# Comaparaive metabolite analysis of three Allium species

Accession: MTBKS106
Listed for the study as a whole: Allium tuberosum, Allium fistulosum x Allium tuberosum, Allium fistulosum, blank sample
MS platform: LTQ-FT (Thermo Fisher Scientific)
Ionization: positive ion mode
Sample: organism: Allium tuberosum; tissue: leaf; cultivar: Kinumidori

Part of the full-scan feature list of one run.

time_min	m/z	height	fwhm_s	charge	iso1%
34.16	568.427	1.4e4	36	-	-
34.19	812.420	1.9e4	12	-	-
34.22	223.064	6.8e4	7	-	-
34.28	242.074	4.1e4	9	1	23
34.28	266.232	2.7e4	65	-	-
34.28	382.029	2.1e4	12	-	-
34.28	241.069	1.7e4	9	-	-
34.30	810.933	4.9e4	31	-	-
34.30	818.413	2.1e4	69	-	-
34.33	142.097	2.9e4	12	-	-
34.33	489.036	2.1e4	22	-	-
34.33	242.077	1.8e4	15	-	-
34.36	505.099	3.0e4	75	-	-
34.39	962.795	2.2e4	18	-	-
34.44	242.074	4.5e4	20	-	-
34.44	198.185	1.6e4	52	-	-
34.50	315.089	2.4e4	45	-	-
34.52	382.029	2.4e4	17	-	-
34.52	536.051	1.3e4	22	-	-
34.55	241.070	2.1e4	45	-	-
34.55	628.195	2.0e4	88	-	-
34.55	811.384	2.0e4	19	-	-
34.55	578.813	1.6e4	27	-	-
34.58	1101.663	1.4e4	24	-	-
34.61	558.585	3.5e4	38	-	-
34.61	609.310	1.9e4	99	-	-
34.61	933.315	1.8e4	14	-	-
34.61	215.849	1.7e4	32	-	-
34.61	1338.474	1.6e4	25	-	-
34.64	815.041	6.9e4	21	-	-
34.64	390.111	4.9e4	64	-	-
34.64	1018.801	4.2e4	23	-	-
34.64	142.097	3.6e4	29	-	-
34.64	1357.397	3.0e4	25	-	-
34.64	1356.728	3.0e4	16	-	-
34.64	539.621	2.6e4	40	-	-
34.64	325.042	1.9e4	19	-	-
34.64	1004.499	1.5e4	11	-	-
34.67	534.053	8.3e4	204	-	-
34.67	1018.272	3.5e4	12	-	-
